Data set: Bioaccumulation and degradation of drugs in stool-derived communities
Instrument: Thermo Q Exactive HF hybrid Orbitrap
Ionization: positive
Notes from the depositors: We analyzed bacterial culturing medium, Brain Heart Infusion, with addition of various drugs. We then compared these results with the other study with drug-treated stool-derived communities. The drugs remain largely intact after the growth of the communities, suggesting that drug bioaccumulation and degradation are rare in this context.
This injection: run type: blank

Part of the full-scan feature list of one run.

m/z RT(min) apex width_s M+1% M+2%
291.8847 1.59 7.2e4 5 - -
141.0659 1.59 6.9e4 17 - -
249.2062 1.59 6.8e4 4 - -
187.9845 1.59 6.3e4 5 - -
214.1096 1.59 5.4e4 3 - -
121.0843 1.59 4.9e4 3 - -
196.2196 1.60 9.0e4 38 - -
170.9611 1.60 7.9e4 7 - -
182.9761 1.61 2.1e5 27 - -
94.0655 1.61 1.4e5 12 - -
300.2019 1.61 9.5e4 22 - -
139.1118 1.61 6.7e4 10 - -
60.0577 1.61 6.6e4 2 - -
243.0176 1.61 5.8e4 12 - -
189.1234 1.61 5.8e4 4 - -
396.9029 1.61 2.1e5 33 - -
130.1228 1.61 1.3e5 4 - -
170.0965 1.61 7.7e4 22 - -
201.9759 1.61 7.2e4 12 - -
169.1223 1.61 6.1e4 12 - -
182.9927 1.62 1.8e5 7 - -
196.1793 1.62 1.4e5 5 - -
69.0453 1.62 1.0e5 32 - -
196.1184 1.62 8.6e4 21 - -
146.0601 1.62 7.8e4 12 - -
113.0600 1.62 5.8e4 4 - -
190.9785 1.62 4.3e4 3 - -
96.0447 1.63 2.7e5 88 - -
167.1009 1.63 2.3e5 55 - -
77.0395 1.63 1.6e5 7 - -
182.9390 1.63 1.4e5 12 - -
141.1023 1.63 7.9e4 17 - -
536.1655 1.63 6.4e4 3 - -
207.1592 1.63 6.4e4 5 - -
80.0211 1.63 4.8e4 6 - -
153.0911 1.63 4.6e4 2 - -
148.0969 1.63 3.9e5 4 - -
116.1072 1.63 3.7e5 19 - -
98.0716 1.63 3.1e5 19 - -
242.2843 1.63 2.5e5 14 18 -
183.9848 1.63 2.4e5 2 - -
72.0449 1.63 2.0e5 51 - -
239.1490 1.63 1.4e5 10 - -
237.1697 1.63 1.2e5 15 - -
173.0009 1.63 8.5e4 8 - -
256.1756 1.63 7.3e4 26 - -
282.2793 1.63 7.2e4 34 - -
184.1333 1.63 6.9e4 11 - -
161.9696 1.63 6.2e4 9 - -
225.0150 1.63 6.1e4 7 - -
139.0755 1.63 5.8e4 12 - -
293.1959 1.63 5.5e4 7 - -
188.1283 1.63 5.5e4 3 - -
182.0813 1.64 1.8e5 19 - -
196.1591 1.64 1.3e5 4 - -
184.9893 1.64 1.0e5 9 - -
199.1442 1.64 9.9e4 4 - -
109.1015 1.64 8.8e4 15 - -
198.1491 1.64 8.8e4 34 - -
196.0481 1.64 6.9e4 4 - -
194.1176 1.64 6.9e4 8 - -
271.1665 1.64 6.8e4 18 - -
290.2689 1.64 6.6e4 8 - -
282.9105 1.64 5.7e4 3 - -
195.0880 1.64 5.4e4 3 - -
366.7979 1.64 4.8e4 3 - -
221.1384 1.64 4.6e4 4 - -
213.1599 1.64 4.4e4 4 - -
299.9127 1.65 2.5e5 27 - -
182.9760 1.65 2.5e5 10 - -
133.0609 1.65 1.0e5 9 - -
174.1278 1.65 9.6e4 9 - -
126.0915 1.65 6.7e4 4 - -
222.0165 1.65 6.6e4 7 - -
68.9941 1.65 6.1e4 4 - -
99.0808 1.65 5.7e4 9 - -
424.3634 1.65 5.3e4 2 - -
110.0603 1.65 2.3e5 7 - -
77.9993 1.65 8.3e4 3 - -
137.0710 1.65 7.7e4 10 - -
280.1624 1.65 7.4e4 12 - -
125.9724 1.65 6.9e4 7 - -
201.9991 1.65 6.8e4 10 - -
191.1280 1.65 5.1e4 11 - -
139.0502 1.66 1.1e5 4 - -
155.9856 1.66 6.4e4 5 - -
276.8969 1.66 5.8e4 5 - -
182.9769 1.67 2.2e5 11 - -
84.0448 1.67 2.1e5 88 - -
183.0322 1.67 1.3e5 10 - -
117.0661 1.67 1.3e5 13 - -
182.9621 1.67 8.6e4 7 - -
95.9738 1.67 8.6e4 15 - -
182.0222 1.67 8.5e4 7 - -
316.8913 1.67 7.0e4 3 - -
84.0827 1.67 6.9e4 3 - -
219.1573 1.67 6.0e4 9 - -
254.1400 1.67 5.4e4 5 - -
141.9900 1.67 4.9e4 5 - -
99.0139 1.68 1.3e5 2 - -
214.1053 1.68 1.1e5 2 - -
228.2324 1.68 8.4e4 34 - -
141.0906 1.68 7.7e4 22 - -
105.0702 1.68 7.5e4 44 - -
182.9945 1.68 2.2e5 19 - -
181.9931 1.68 1.1e5 16 - -
277.8604 1.68 8.5e4 14 - -
99.5125 1.68 7.8e4 4 - -
138.0550 1.68 6.0e4 2 - -
112.9564 1.68 4.4e4 3 - -
192.1595 1.69 4.9e5 6 - -
126.0745 1.69 3.2e5 20 - -
289.8893 1.69 1.8e5 17 - -
196.1802 1.69 1.4e5 9 - -
100.9327 1.69 1.2e5 10 - -
155.0816 1.69 1.0e5 26 - -
168.0655 1.69 8.1e4 7 - -
155.9937 1.69 6.9e4 11 - -
160.9728 1.69 6.6e4 11 - -
182.1540 1.69 6.5e4 10 - -
114.9657 1.69 5.1e4 3 - -
285.8936 1.70 2.1e5 21 - -
183.0295 1.70 1.3e5 12 - -
137.0459 1.70 1.0e5 4 - -
409.8205 1.70 9.5e4 19 - -
181.1224 1.70 5.5e4 7 - -
302.9159 1.70 3.4e5 33 - -
159.0305 1.70 1.1e5 17 - -
203.1260 1.70 9.3e4 6 - -
141.9559 1.70 8.9e4 5 - -
182.9994 1.70 8.8e4 8 - -
171.9931 1.70 8.6e4 18 - -
143.1261 1.70 7.1e4 14 - -
145.1223 1.70 6.2e4 12 - -
159.1575 1.70 5.7e4 4 - -
118.1229 1.71 8.4e5 5 7 -
89.5071 1.71 5.5e5 15 - -
329.9182 1.71 3.5e5 22 - -
109.0226 1.71 2.7e5 16 - -
216.0950 1.71 1.6e5 16 - -
167.0816 1.71 9.6e4 22 - -
140.9618 1.72 2.6e5 30 - -
407.8215 1.72 2.1e5 19 - -
405.8244 1.72 1.6e5 19 - -
154.0863 1.72 1.5e5 5 - -
72.9377 1.72 1.5e5 26 - -
197.1286 1.72 1.4e5 26 - -
290.2690 1.72 1.1e5 3 - -
102.1236 1.72 9.9e4 2 - -
196.1203 1.72 8.5e4 10 - -
81.0452 1.72 7.7e4 31 - -
420.3186 1.72 7.0e4 4 - -
119.0858 1.72 5.8e4 11 - -
142.9561 1.72 4.8e4 3 - -
274.2741 1.72 8.0e5 6 15 -
130.1592 1.72 4.8e5 18 11 -
212.1183 1.72 2.3e5 7 - -
304.1908 1.72 2.0e5 3 - -
214.0335 1.72 1.5e5 19 - -
277.1913 1.72 1.4e5 4 - -
139.9987 1.72 1.4e5 25 - -
302.3053 1.72 1.3e5 7 - -
182.9413 1.72 1.3e5 14 - -
102.1090 1.72 1.0e5 11 - -
115.0756 1.72 9.8e4 15 - -
163.0978 1.72 9.4e4 10 - -
141.0911 1.72 9.4e4 3 - -
95.0859 1.72 8.6e4 22 - -
148.0870 1.72 7.3e4 5 - -
438.3789 1.72 7.1e4 3 - -
357.8235 1.72 6.9e4 10 - -
117.0742 1.72 6.8e4 18 - -
295.8705 1.72 6.2e4 6 - -
133.0319 1.72 6.0e4 4 - -
149.1113 1.73 6.6e5 2 - -
219.1744 1.73 4.6e5 10 - -
332.9113 1.73 1.8e5 15 - -
230.2479 1.73 1.7e5 7 - -
99.0138 1.73 1.5e5 5 - -
246.2429 1.73 1.5e5 11 - -
214.0301 1.73 1.4e5 6 - -
288.8912 1.73 1.4e5 18 - -
102.1238 1.73 1.2e5 4 - -
169.0972 1.73 1.0e5 13 - -
235.1540 1.73 9.5e4 39 - -
202.9953 1.73 9.5e4 27 - -
158.9724 1.73 8.1e4 15 - -
141.0659 1.73 7.9e4 9 - -
186.1853 1.73 7.6e4 10 - -
160.0229 1.73 7.2e4 9 - -
214.9703 1.73 6.9e4 12 - -
258.2794 1.73 6.8e4 6 - -
190.0975 1.73 5.3e4 3 - -
182.2936 1.73 4.9e4 3 - -
243.0065 1.73 4.9e4 5 - -
158.1176 1.74 6.8e5 117 - -
359.8187 1.74 2.7e5 20 - -
327.9185 1.74 2.5e5 18 - -
246.8629 1.74 1.7e5 16 - -
303.9042 1.74 1.1e5 24 - -
306.9020 1.74 9.6e4 17 - -
194.0813 1.74 9.2e4 5 - -
87.0557 1.74 8.9e4 66 - -
304.9165 1.74 8.4e4 24 - -
134.0449 1.74 8.0e4 15 - -
287.8983 1.74 7.1e4 2 - -
304.9022 1.74 6.5e4 9 - -
140.0708 1.74 6.4e4 8 - -
103.1341 1.74 6.4e4 7 - -
268.1042 1.74 3.9e5 5 - -
214.1017 1.74 2.5e5 8 - -
77.0395 1.74 2.1e5 6 - -
214.1491 1.74 1.4e5 15 - -
336.8028 1.74 1.2e5 14 - -
505.7490 1.74 9.1e4 19 - -
140.1264 1.74 7.6e4 3 - -
251.1275 1.74 7.5e4 7 - -
182.1904 1.74 7.1e4 10 - -
96.9616 1.74 6.8e4 23 - -
160.9727 1.74 6.7e4 6 - -
300.2019 1.74 6.5e4 2 - -
404.8160 1.74 5.7e4 7 - -
130.0500 1.75 3.1e5 29 - -
80.0499 1.75 2.2e5 22 - -
183.9848 1.75 1.5e5 5 - -
465.7914 1.75 1.1e5 23 - -
142.9966 1.76 7.3e4 5 - -
140.1071 1.76 7.0e4 6 - -
364.7979 1.76 7.0e4 9 - -
121.0844 1.76 6.6e4 6 - -
105.0338 1.76 5.6e4 4 - -
127.0504 1.76 5.0e4 2 - -
118.0824 1.76 1.9e5 2 - -
82.0656 1.76 1.6e5 11 - -
214.1458 1.76 1.6e5 23 - -
185.0922 1.76 1.3e5 10 - -
258.0364 1.76 1.2e5 3 - -
102.0665 1.76 1.1e5 12 - -
107.5176 1.76 1.0e5 12 - -
95.0608 1.76 9.7e4 6 - -
109.5218 1.77 1.2e5 10 - -
213.2145 1.77 6.4e4 5 - -
110.5221 1.78 3.4e5 19 - -
77.0395 1.78 1.8e5 2 - -
218.2115 1.78 1.5e5 10 - -
307.9000 1.78 1.3e5 17 - -
196.0480 1.78 1.3e5 5 - -
214.1089 1.78 1.3e5 13 - -
318.7925 1.78 9.5e4 19 - -
400.8453 1.78 7.6e4 18 - -
279.2067 1.78 6.5e4 7 - -
181.0144 1.78 6.2e4 6 - -
304.8919 1.78 6.2e4 12 - -
153.1023 1.78 5.5e4 13 - -
438.1275 1.79 1.1e5 3 - -
117.0661 1.79 1.0e5 2 - -
60.0580 1.79 3.0e5 7 - -
97.5147 1.79 1.7e5 16 - -
433.8194 1.79 1.3e5 18 - -
395.7955 1.79 1.1e5 19 - -
152.9949 1.79 8.8e4 35 - -
196.0169 1.79 8.1e4 9 - -
139.0867 1.79 7.9e4 58 - -
103.1251 1.79 7.5e4 12 - -
110.5189 1.79 7.2e4 16 - -
156.1384 1.80 5.9e5 15 12 -
125.1075 1.80 4.2e5 10 - -
214.1054 1.80 1.3e5 7 - -
96.9722 1.80 7.9e4 28 - -
182.9994 1.80 7.6e4 15 - -
339.3454 1.80 6.4e4 3 - -
159.1573 1.80 6.1e4 8 - -
191.1283 1.80 5.4e4 11 - -
207.1592 1.80 5.0e4 5 - -
92.0373 1.81 4.0e5 62 - -
210.0584 1.81 2.7e5 48 - -
99.0556 1.81 1.5e5 36 - -
196.1591 1.81 1.2e5 3 - -
101.1076 1.81 1.1e5 17 - -
163.0977 1.81 1.0e5 5 - -
235.1190 1.81 9.3e4 7 - -
420.3186 1.81 7.7e4 5 - -
282.9102 1.81 6.4e4 4 - -
185.1284 1.81 5.6e4 4 - -
60.0364 1.81 5.5e4 7 - -
210.1967 1.81 5.1e4 8 - -
104.1073 1.81 8.0e5 5 - -
478.8227 1.81 1.5e5 21 - -
73.0765 1.81 1.3e5 10 - -
143.1260 1.81 7.6e4 8 - -
139.1118 1.81 5.1e4 2 - -
263.0573 1.81 5.0e4 5 - -
115.1232 1.82 3.4e5 18 - -
112.1574 1.82 2.1e5 3 - -
114.1607 1.82 9.9e4 3 - -
205.0172 1.82 9.5e4 16 - -
193.9592 1.82 8.4e4 2 - -
88.0397 1.82 8.3e4 18 - -
99.0808 1.82 6.7e4 4 - -
146.0601 1.82 6.1e4 2 - -
182.9620 1.82 5.2e4 4 - -
77.0395 1.83 1.8e5 5 - -
127.0867 1.83 1.2e5 27 - -
111.9847 1.83 7.4e4 11 - -
358.9622 1.83 4.2e4 5 - -
85.0846 1.83 2.8e5 6 - -
102.1323 1.83 1.5e5 10 - -
99.0141 1.83 1.4e5 6 - -
183.9849 1.83 1.3e5 4 - -
721.5067 1.83 9.1e4 4 - -
371.3156 1.83 8.3e4 18 - -
363.1722 1.83 7.2e4 4 - -
168.9198 1.83 5.8e4 3 - -
331.9162 1.83 5.4e4 3 - -
175.1190 1.84 4.3e5 24 - -
196.1801 1.84 1.3e5 10 - -
287.9801 1.84 1.1e5 35 - -
102.1474 1.84 9.4e4 14 - -
184.1333 1.84 7.2e4 3 - -
145.9855 1.84 7.0e4 6 - -
114.1279 1.84 6.9e4 4 - -
157.1336 1.84 6.6e4 11 - -
197.1675 1.84 6.5e4 3 - -
203.1392 1.84 6.0e4 2 - -
196.1557 1.84 5.6e4 9 - -
319.8881 1.84 4.9e4 3 - -
211.1442 1.85 1.3e5 17 - -
228.2322 1.85 8.0e4 9 - -
112.0508 1.85 6.9e4 4 - -
128.0819 1.85 6.2e4 3 - -
361.9081 1.85 5.8e4 6 - -
151.0867 1.85 4.3e4 4 - -
286.8921 1.85 1.5e5 22 - -
98.0139 1.85 1.3e5 14 - -
124.0806 1.85 8.9e4 4 - -
100.0396 1.85 7.2e4 7 - -
224.9886 1.85 4.8e4 3 - -
171.9930 1.86 7.1e4 16 - -
200.1920 1.86 6.2e4 3 - -
142.1227 1.87 6.3e5 27 - -
313.9288 1.87 1.2e5 23 - -
161.1173 1.87 6.4e4 5 - -
241.0020 1.87 5.8e4 5 - -
152.0474 1.87 5.2e4 7 - -
196.1591 1.87 1.2e5 9 - -
247.0376 1.87 9.9e4 21 - -
198.1602 1.87 8.0e4 8 - -
235.1693 1.87 7.1e4 20 - -
480.8207 1.87 6.5e4 7 - -
168.1384 1.87 5.3e4 4 - -
663.4533 1.87 5.3e4 4 - -
97.0764 1.88 2.9e5 14 - -
98.0968 1.88 2.7e5 9 - -
198.1768 1.88 1.6e5 17 - -
87.0921 1.88 1.3e5 14 - -
109.0763 1.88 1.2e5 21 - -
138.1026 1.88 8.7e4 20 - -
158.0966 1.88 7.1e4 9 - -
173.1285 1.88 6.3e4 29 - -
140.0707 1.88 5.8e4 4 - -
681.4821 1.88 5.2e4 2 - -
332.8600 1.88 5.0e4 3 - -
111.0919 1.89 7.0e5 24 9 -
193.1085 1.89 3.2e5 12 - -
98.9845 1.89 7.7e4 5 - -
141.1023 1.89 7.4e4 9 - -
216.1382 1.89 7.3e4 8 - -
184.1081 1.89 7.3e4 14 - -
372.9779 1.89 5.1e4 8 - -
89.1084 1.89 5.0e4 3 - -
140.0819 1.89 4.7e4 3 - -
214.1005 1.90 2.0e5 3 - -
437.7960 1.90 1.7e5 23 - -
215.9799 1.90 8.4e4 12 - -
186.1853 1.90 6.5e4 5 - -
156.1020 1.90 5.7e4 7 - -
208.1275 1.90 5.5e4 4 - -
134.0449 1.90 5.0e4 12 - -
336.3109 1.90 4.9e4 11 - -
183.9847 1.91 1.2e5 4 - -
102.0665 1.91 5.8e4 8 - -
184.1333 1.91 5.0e4 6 - -
105.0338 1.91 4.1e4 4 - -
101.1158 1.91 3.6e4 3 - -
68.1299 1.92 8.0e5 2 - -
125.0843 1.92 1.6e5 10 - -
316.8913 1.92 7.2e4 27 - -
95.9738 1.92 6.1e4 17 - -
109.1015 1.92 5.0e4 6 - -
137.1073 1.92 4.6e4 6 - -
66.1159 1.92 8.0e5 2 - -
143.1853 1.92 2.6e5 2 - -
110.0715 1.92 1.7e5 22 - -
77.0395 1.92 1.6e5 3 - -
214.0740 1.92 1.2e5 5 - -
159.1493 1.92 4.7e4 16 - -
73.0653 1.92 4.5e4 5 - -
133.0721 1.93 9.0e5 2 - -
84.1263 1.93 4.7e5 2 - -
147.1128 1.93 3.7e5 26 - -
